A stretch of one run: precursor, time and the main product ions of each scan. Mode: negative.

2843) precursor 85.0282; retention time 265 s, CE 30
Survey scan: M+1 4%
-----
[55.0176, 100]
[57.0334, 68]
[85.0282, 40]
[62.9484, 9]
-----

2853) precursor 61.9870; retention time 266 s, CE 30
-----
[61.9870, 100]
-----

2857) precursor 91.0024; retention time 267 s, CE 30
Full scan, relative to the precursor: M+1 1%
-----
[84.4184, 100]
[72.4234, 97]
-----

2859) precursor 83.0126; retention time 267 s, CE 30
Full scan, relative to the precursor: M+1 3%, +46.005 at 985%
-----
[83.0127, 100]
[55.0175, 74]
[76.9446, 6]
[61.0281, 6]
-----

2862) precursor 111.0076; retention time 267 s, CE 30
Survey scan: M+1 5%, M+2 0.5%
-----
[83.0126, 100]
[55.0176, 28]
[111.0076, 18]
-----

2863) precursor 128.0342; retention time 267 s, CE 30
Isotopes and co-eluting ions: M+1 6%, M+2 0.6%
-----
[128.0342, 100]
[82.0287, 2]
[94.4270, 1]
-----

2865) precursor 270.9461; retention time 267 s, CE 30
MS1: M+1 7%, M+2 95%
-----
[78.9176, 100]
[270.9448, 2]
-----

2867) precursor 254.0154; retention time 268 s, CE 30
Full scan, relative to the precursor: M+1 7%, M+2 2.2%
-----
[61.9870, 100]
-----

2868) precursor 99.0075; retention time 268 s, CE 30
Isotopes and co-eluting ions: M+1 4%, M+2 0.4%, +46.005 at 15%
-----
[71.0126, 100]
[99.0077, 8]
-----

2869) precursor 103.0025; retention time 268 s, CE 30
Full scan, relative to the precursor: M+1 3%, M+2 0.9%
-----
[59.0125, 100]
[103.0028, 5]
-----

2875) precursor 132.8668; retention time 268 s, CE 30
-----
[132.8668, 100]
[72.9918, 3]
[75.0075, 2]
[115.0024, 1]
-----

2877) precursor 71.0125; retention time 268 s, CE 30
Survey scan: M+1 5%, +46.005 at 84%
-----
[71.0125, 100]
[53.0019, 11]
[68.9971, 3]
-----

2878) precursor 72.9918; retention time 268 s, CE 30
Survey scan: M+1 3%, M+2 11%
-----
[72.9918, 100]
[61.5055, 4]
-----

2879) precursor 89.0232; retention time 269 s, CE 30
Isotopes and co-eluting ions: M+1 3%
-----
[89.0232, 100]
[59.0126, 7]
[52.6195, 4]
[50.0104, 4]
-----

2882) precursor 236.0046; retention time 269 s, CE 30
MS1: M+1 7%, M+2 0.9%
-----
[61.9870, 100]
[142.9977, 10]
-----

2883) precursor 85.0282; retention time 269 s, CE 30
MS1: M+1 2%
-----
[55.0175, 100]
[57.0332, 75]
[85.0283, 28]
[57.8993, 15]
[71.9343, 13]
-----

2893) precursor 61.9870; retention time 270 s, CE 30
-----
[61.9870, 100]
-----

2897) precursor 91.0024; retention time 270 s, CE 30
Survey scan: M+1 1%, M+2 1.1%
-----
[62.7233, 100]
-----

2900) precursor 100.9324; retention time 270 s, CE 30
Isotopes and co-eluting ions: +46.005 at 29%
-----
[100.9324, 100]
[73.0283, 7]
[59.0128, 7]
[73.9954, 5]
[83.0212, 4]
-----

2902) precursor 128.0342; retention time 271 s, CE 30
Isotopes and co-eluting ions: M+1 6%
-----
[128.0342, 100]
[82.0284, 1]
-----

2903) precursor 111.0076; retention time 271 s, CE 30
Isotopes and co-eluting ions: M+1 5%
-----
[83.0126, 100]
[55.0176, 25]
[111.0076, 20]
-----

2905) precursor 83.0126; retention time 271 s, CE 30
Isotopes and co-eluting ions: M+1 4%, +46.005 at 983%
-----
[83.0126, 100]
[55.0176, 71]
[71.9846, 6]
-----

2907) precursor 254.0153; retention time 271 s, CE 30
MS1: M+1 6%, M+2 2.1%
-----
[61.9870, 100]
-----

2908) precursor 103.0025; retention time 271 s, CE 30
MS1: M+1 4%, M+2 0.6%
-----
[59.0125, 100]
[103.0025, 5]
-----

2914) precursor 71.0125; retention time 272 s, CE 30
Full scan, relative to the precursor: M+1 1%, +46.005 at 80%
-----
[71.0125, 100]
[53.0019, 11]
[68.9968, 3]
-----

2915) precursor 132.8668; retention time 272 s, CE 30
-----
[132.8668, 100]
[75.0075, 3]
[72.9918, 3]
[115.0027, 1]
[71.0126, 1]
-----

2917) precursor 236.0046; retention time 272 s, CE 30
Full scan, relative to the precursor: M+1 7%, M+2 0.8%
-----
[61.9870, 100]
[142.9977, 11]
-----

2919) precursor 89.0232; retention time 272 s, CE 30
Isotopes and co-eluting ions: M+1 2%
-----
[89.0232, 100]
[59.0125, 7]
[81.2199, 4]
-----

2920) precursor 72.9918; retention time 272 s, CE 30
-----
[72.9918, 100]
[73.0283, 17]
-----

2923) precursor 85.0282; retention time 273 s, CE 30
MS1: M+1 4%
-----
[55.0176, 100]
[57.0333, 36]
[79.9273, 17]
[63.7783, 16]
[59.1015, 16]
-----

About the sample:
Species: Arabidopsis thaliana
Instrument: Thermo Q Exactive HF hybrid Orbitrap
Preparation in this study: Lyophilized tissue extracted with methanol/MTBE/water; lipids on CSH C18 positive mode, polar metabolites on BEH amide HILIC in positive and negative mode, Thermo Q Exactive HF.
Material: plant tissue
Method: HILIC amide, negative mode
Title: Arabidopsis Nit1 knockout metabolomics
